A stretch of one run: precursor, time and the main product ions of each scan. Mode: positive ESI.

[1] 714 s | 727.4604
strong (>30%): 727.4620 686.4395 685.4343
medium (5-30%): 687.4414
weak (<5%): 725.6328 725.4309 724.1999 688.4350 686.5794 685.6246 657.3597 602.9378 535.2162 484.6962 453.8954 422.8954 397.2456 385.1804 362.9302 350.1645 349.9671 320.8654 311.2936 284.8185 252.8748 227.9608 226.9482 133.0884

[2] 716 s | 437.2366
strong (>30%): 437.2357
medium (5-30%): 435.2189 434.3110 371.1681 301.1726 265.9491 245.2299 160.0413
weak (<5%): 435.2812 434.2659 304.9735 299.9959 276.1754 266.1699 253.8726 216.9280 184.8896

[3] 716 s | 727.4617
strong (>30%): 727.4594 686.4397 685.4332
medium (5-30%): 688.4443 687.4390 680.1415 657.3654 644.3286 592.8055 362.9452 315.1858 265.9647 227.9606 226.9791 226.9511
weak (<5%): 725.6318 725.4335 701.9160 686.0715 675.2350 601.1843 577.3574 499.1656 437.1666 323.0429 301.1691 275.0883 252.8789

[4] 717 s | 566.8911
strong (>30%): 565.3340 522.5537 430.9140 362.9228 294.9355 226.9514 158.9648
medium (5-30%): 563.4045 563.3236 549.5942 534.3369 500.4604 498.8944 464.5189 463.2320 431.9136 427.8777 426.4223 401.9479 365.9316 363.9390 306.3236 283.2955 282.3082 268.3009 254.2858 159.9708 129.9818

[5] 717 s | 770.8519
strong (>30%): 498.9019 430.9149 226.9509
medium (5-30%): 770.8416 767.5874 732.4551 723.3856 687.4694 634.8640 566.8868 508.9557 495.2736 494.5634 469.9223 404.9301 402.9461 363.9337 362.9229 329.2539 298.8560 297.1210 294.9671 265.9647 207.1074 203.1850 158.9642 109.0837 108.0790

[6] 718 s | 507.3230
strong (>30%): 507.3231
medium (5-30%): 505.8042 505.5301 504.8358 504.3304 492.5563 442.2943 441.2996 438.2469 437.2374 437.0418 422.4901 387.1240 381.1892 371.8835 300.9550 298.3127 284.3249 284.2913 272.1517 258.2581 255.1712 254.2825 230.9362 226.9521 199.0978 173.0796 140.9550

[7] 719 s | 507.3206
strong (>30%): 507.3263
medium (5-30%): 505.5140 505.2754 493.5622 492.5491 460.7427 459.2828 458.8820 442.3049 437.2350 421.2274 381.1782 352.1899 346.1688 308.3371 300.9623 286.3154 285.2992 284.3047 282.3160 258.2710 257.2965 256.3046 256.2637 254.2567 239.0856 200.9530 126.1330

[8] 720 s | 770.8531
strong (>30%): 566.8896 498.8989 362.9237 226.9508 158.9617
medium (5-30%): 768.6790 766.5284 765.0359 704.5649 702.8594 645.3439 634.8781 567.9316 430.9122 419.2193 405.1862 363.0018 324.7297 265.9607 248.2089 244.2458 242.9102 227.9570 221.1073 135.1234 130.9866 109.0861 108.0782

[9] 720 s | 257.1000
strong (>30%): 257.0994
medium (5-30%): 255.1743 239.1498 190.9708

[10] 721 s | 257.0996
strong (>30%): 257.0987
medium (5-30%): 255.1939 255.1506 255.1151 220.8676 202.1166 199.1368 189.0804 187.0525 185.0436 172.0753

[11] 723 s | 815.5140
strong (>30%): 815.5095 226.9504
medium (5-30%): 813.6010 813.5105 812.6555 782.9802 726.7227 719.4923 702.8481 657.3813 639.0234 637.3843 600.0367 558.6019 516.8877 501.3769 498.9127 430.9152 386.8725 353.2653 350.2249 270.9782 265.9533 222.0788 200.9551 198.9654 197.9743 150.1278

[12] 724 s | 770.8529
strong (>30%): 566.8885 498.8994 430.9109 226.9518 158.9648
medium (5-30%): 770.8578 767.5213 737.9966 737.9480 702.8723 702.8643 702.4374 634.8776 631.9150 605.9135 568.1403 567.8842 499.9098 462.8568 431.9109 425.2637 393.2092 362.9219 359.8575 294.9350 199.1060 109.8420 108.0803

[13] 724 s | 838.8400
strong (>30%): 702.8625 566.8859 430.9113 362.9264 226.9505
medium (5-30%): 836.8793 836.4246 779.4489 770.8464 703.8773 673.8904 640.8972 634.8713 567.8889 538.9284 537.9067 498.9828 498.9069 494.5632 469.3299 294.9305 292.9535 265.9600 228.9572 174.1283 173.0779 139.1132 108.0802

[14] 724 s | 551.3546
strong (>30%): 551.3524 508.5428 481.2566
medium (5-30%): 549.3944 549.3407 535.5516 509.5486 501.1236 483.2593 482.2646 465.2470 368.8687 340.3520 311.3107 296.2877 287.1573 282.3070 276.1487 256.3073 255.2982 254.2816 213.1163 211.0960 199.0920 170.0865 156.0678 133.0653 129.9882

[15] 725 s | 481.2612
strong (>30%): 481.2596
medium (5-30%): 478.3282 441.2932 343.9131 324.3712 293.1716 257.0758 238.0830
weak (<5%): 479.5041 479.3671 479.3229 479.2660 478.5340 478.2234 464.5176 446.2757 442.3080 433.3215 423.2142 420.3693 395.1415 331.1632 294.3246 259.0773 226.9490 196.0985 149.0232 133.0837

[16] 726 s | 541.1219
strong (>30%): 541.1183
medium (5-30%): 539.5549 539.2643 538.5950 538.3005 536.6163 458.9529 401.9533 337.1626 327.9765 307.9243 301.1033 283.0502 281.0520 269.9510 268.9858 268.9369 266.9626 265.9659 226.9447 204.0624 197.9759 174.9435 171.0666 147.0670 135.0101 129.9875 122.0908

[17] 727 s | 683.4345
strong (>30%): 683.4302
medium (5-30%): 681.4153 614.3457 613.3410 496.2635 362.9203 297.2765 226.9495 197.9729
weak (<5%): 681.5344 681.3139 644.3275 630.3464 621.5509 617.3157 541.3425 528.2712 523.6202 494.5554 459.1707 430.9379 420.8790 401.9406 311.2938 296.7809 243.9367 173.0751 171.0898

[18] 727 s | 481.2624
strong (>30%): 481.2612
medium (5-30%): 479.2441 441.3012 411.7301 254.1354 227.1976 226.9465 209.0391 171.0742 169.0394
weak (<5%): 479.3859 478.2802 442.2989 441.2284 439.7664 151.1198 120.9848

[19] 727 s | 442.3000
strong (>30%): 442.2995 440.3259 406.1960 396.4247 377.0281 315.1675 275.1107
medium (5-30%): 440.2879 439.3397 439.2410 399.2361 377.1426 375.1600 372.8813 271.1212 243.1209 239.9319 226.9517 166.0639

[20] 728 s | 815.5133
strong (>30%): 815.5107
medium (5-30%): 813.5297 797.5284 787.8288 684.4564 652.0660 651.6188 616.5405 609.7888 556.3756 554.5134 537.9359 535.2737 510.8162 498.9033 474.9565 455.3156 447.9129 409.0174 403.0818 375.0103 362.9394 266.9724 265.9648 238.9807 226.9505 221.1460 200.9555

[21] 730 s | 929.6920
strong (>30%): 929.6947 226.9524
medium (5-30%): 927.8907 925.7192 864.2015 860.5352 841.5974 799.4866 787.1932 741.9070 623.9218 525.3127 511.5594 498.8950 495.5642 494.5655 488.4589 474.9485 472.9294 469.9174 430.9169 388.8689 386.8777 367.2085 362.9244 320.8666 291.2363 244.9248

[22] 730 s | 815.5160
strong (>30%): 815.5125 226.9516
medium (5-30%): 813.6926 813.6457 813.5605 813.4981 812.7546 674.7859 657.4703 608.8561 594.1348 578.3069 561.2769 542.1130 510.5650 498.8905 386.2360 362.9223 344.2238 340.3575 336.9294 294.9332 270.9778 267.9623 265.9586 230.9909 210.0481 158.9644

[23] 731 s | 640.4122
strong (>30%): 640.4158
medium (5-30%): 638.6202 638.5807 638.4273 638.3607 637.5916 606.3884 591.3064 573.8436 569.3129 521.5697 513.2578 510.5605 499.9241 437.2442 401.9494 400.8678 367.0712 364.9307 347.1730 271.1482 265.9634 226.9433 186.0879 175.9588 136.1098 135.1167 130.0046

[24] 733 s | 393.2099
strong (>30%): 393.2117
medium (5-30%): 191.0869
weak (<5%): 391.2986 391.1931 390.2718 390.2325 389.3405 371.0979 357.0664 352.9789 226.9489 158.9615

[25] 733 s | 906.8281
strong (>30%): 702.8638 362.9304 226.9511
medium (5-30%): 904.5674 903.5704 855.7979 838.8309 771.8464 771.5258 770.8541 703.8668 660.3167 657.8947 634.8839 598.0131 566.8912 540.7891 499.9096 498.9094 494.5734 469.9611 463.2673 455.2148 430.9129 299.9622 295.9461 265.9745 158.9635

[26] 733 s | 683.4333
strong (>30%): 683.4347
medium (5-30%): 681.4449 629.3880 615.3467 613.3467 497.2743 430.9086 355.1209 311.2897 305.1515 265.9612 226.9504 158.9670 129.9945
weak (<5%): 679.4800 635.3789 617.5408 614.3425 566.9055 506.9384 494.5768 469.9352 439.1966 375.9484 355.0609 348.8628 269.3098 243.9481

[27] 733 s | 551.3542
strong (>30%): 551.3519 509.5504 508.5455
medium (5-30%): 549.4788 549.3379 549.1335 548.5709 512.2399 510.4532 509.2892 503.2407 483.2644 482.2639 481.2646 461.7820 434.8985 371.9380 310.3117 298.3061 285.2996 284.2906 282.3136 276.9340 254.3015 232.2088 228.2335 209.0400 186.0883

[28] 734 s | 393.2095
strong (>30%): 393.2115
medium (5-30%): 391.2719 327.2316 226.9535
weak (<5%): 391.2150 391.1681 390.2515 390.1104 371.0901 276.0866 265.1388 228.2076 189.0427 159.9711 158.9643 120.9809

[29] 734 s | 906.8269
strong (>30%): 770.8425 702.8668 430.9133 226.9514
medium (5-30%): 904.5612 903.5702 805.8307 635.0576 634.8749 566.8961 563.8757 540.2661 537.9370 494.5736 477.1852 432.9001 417.8482 362.9299 355.1658 294.9453 265.9594 255.2290 255.1972 238.1327 173.0799 158.9648 126.8494 91.0128

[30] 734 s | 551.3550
strong (>30%): 551.3524 509.5473 508.5457
medium (5-30%): 548.8303 543.8804 533.5377 508.6066 492.5497 482.2727 481.2635 469.9221 465.2547 462.2995 436.5144 426.2177 425.2116 423.4651 414.0125 282.3187 281.9309 271.0993 270.3178 256.2568 214.2196 199.0925 194.1058 158.9595 102.0930

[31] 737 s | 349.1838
strong (>30%): 349.1820
medium (5-30%): 347.1661
weak (<5%): 347.2580 347.1171 305.1995 277.9345 277.1255 275.3393 244.9433 132.1738

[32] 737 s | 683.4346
strong (>30%): 683.4341
medium (5-30%): 681.4395 614.3436 613.3519 311.2955 226.9550
weak (<5%): 673.9324 663.4549 646.3612 634.8810 508.0313 469.9285 447.9064 439.2165 314.3101 312.2951 310.2970 297.2926 294.9466 259.1096 210.0392 190.1550 177.1380 176.1329 173.0770 156.0729 150.1260 135.0009

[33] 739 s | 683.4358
strong (>30%): 683.4355
medium (5-30%): 614.3445 613.3452 520.5705 298.2880 283.2558 233.0799 189.0126
weak (<5%): 680.5237 680.2880 679.2917 597.3392 549.2311 513.2175 466.8250 466.5327 345.0183 333.3370 327.3216 311.2935 311.2202 307.2339 287.1513 262.1012 247.1665 226.9486 218.9326 165.1296

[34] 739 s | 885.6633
strong (>30%): 885.6663 226.9499
medium (5-30%): 883.5841 841.7595 822.7891 816.5104 815.6627 745.8569 702.8571 645.7602 609.2888 549.2685 535.3320 494.5588 466.5374 464.3729 430.8898 427.1960 420.8968 362.9243 357.0587 357.0173 315.9500 278.1009 269.1170 165.0120 159.9694 158.9727

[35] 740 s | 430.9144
strong (>30%): 226.9511
medium (5-30%): 429.3216 429.2677 429.1807 428.7355 415.2967 415.2584 362.9287 158.9633 156.9918 122.0008
weak (<5%): 429.2303 428.2942 428.2199 416.2626 385.2625 374.2671 364.8704 344.2864 311.2973 294.9403 293.8779 284.0734 266.1765 243.1743 227.9518 120.0085 85.9620

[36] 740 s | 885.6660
strong (>30%): 885.6619
medium (5-30%): 883.7032 883.4925 881.9669 838.8428 651.8480 597.5741 571.5001 466.5320 430.9212 301.1072 270.9868 265.9613 242.9291 226.9523 209.0425
weak (<5%): 839.8484 817.5502 520.6017 495.5693 494.5627 467.5350 301.1763 284.9630 266.9532 253.0648 209.1116 158.9644

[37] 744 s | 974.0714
strong (>30%): 467.5375 466.5346 362.9244 226.9513
medium (5-30%): 907.7924 903.5458 838.9708 838.8383 770.8538 703.8796 702.8552 673.9267 634.8807 576.8549 566.8853 508.5526 471.3889 468.5320 431.9119 430.9106 424.6648 327.9872 315.1007 294.9368 289.9059
weak (<5%): 703.5088 631.8088 514.8769

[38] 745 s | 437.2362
strong (>30%): 437.2343
medium (5-30%): 435.2412 434.2883 320.8531 185.8918
weak (<5%): 435.3743 435.3080 434.3309 420.2461 417.2730 414.6629 399.2342 377.3487 371.1453 369.1319 341.1609 304.9797 286.3144 278.2856 266.1627 217.9282 184.8891 172.1169 165.0164 158.9600 149.0254 129.9856 62.0749

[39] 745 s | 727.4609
strong (>30%): 727.4567
medium (5-30%): 725.4479 725.3862 725.2800 718.8784 686.4418 685.4370 663.4764 567.3190 524.8730 514.8851 513.2289 511.2415 494.5683 455.3103 455.1854 430.9090 403.2168 399.1110 380.8945 348.1626 320.8734 226.9471 158.9651
weak (<5%): 660.2930 642.1969 345.0021 265.9615

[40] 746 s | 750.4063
strong (>30%): 711.3747 710.3810 709.3755
medium (5-30%): 750.4071 747.8427 747.5656 747.3936 746.8496 713.3749 712.3698 693.4505 683.4498 637.2768 613.9080 492.5697 475.9579 466.5479 434.2451 430.8922 294.9356 265.9677 231.1292 227.9541 226.9526 216.9216 165.0190 158.9633 137.0875

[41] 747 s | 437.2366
strong (>30%): 437.2355
medium (5-30%): 435.4198 434.2797 406.2401 353.1158 315.1145 306.9643 300.9787 253.1306
weak (<5%): 435.3202 435.2778 435.2076 381.8315 371.1739 302.9812 252.8717 188.9853

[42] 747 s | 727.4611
strong (>30%): 727.4600
medium (5-30%): 725.5646 724.4904 687.4464 686.4290 685.4257 663.0683 642.3657 568.2963 512.2458 511.2337 486.8577 354.9132 352.9064 336.8443 253.0768 252.8742 226.9495 199.0956
weak (<5%): 679.4138 667.4213 595.5018 567.3004 524.9691 430.9090 384.9998 287.1436 158.9624

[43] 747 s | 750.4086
strong (>30%): 712.3790 711.3762 710.3826 709.3771
medium (5-30%): 747.8425 746.8469 713.3833 695.3456 693.3473 683.4194 362.9272 226.9529
weak (<5%): 709.4886 708.3787 697.3701 655.3248 653.3091 543.9852 543.1221 496.3274 490.8930 447.9090 424.9228 404.8853 210.1860 173.1316 158.9637 132.9848

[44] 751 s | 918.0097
strong (>30%): 467.5358 466.5320 226.9484
medium (5-30%): 705.8599 635.3319 592.2481 583.2397 498.9052 496.3368 494.5665 469.5327 468.5344 441.3209 431.9264 430.9047 412.4376 398.7340 365.3339 306.9368 301.1714 268.9271 265.9689 259.0741 257.1004 243.9753 229.0888 162.9345 158.9612

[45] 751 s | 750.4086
strong (>30%): 711.3817 710.3842 709.3820
medium (5-30%): 712.3822
weak (<5%): 750.4103 747.8502 746.8464 713.3861 695.3571 694.3507 693.3469 653.3211 226.9520 158.9632

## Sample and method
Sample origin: Cyanobacteria
Acquired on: maXis
Preparation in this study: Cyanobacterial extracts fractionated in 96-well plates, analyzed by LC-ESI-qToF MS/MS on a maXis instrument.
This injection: method: LC-ESI-qToF MS/MS, maXis
Title: Cyanobacteria
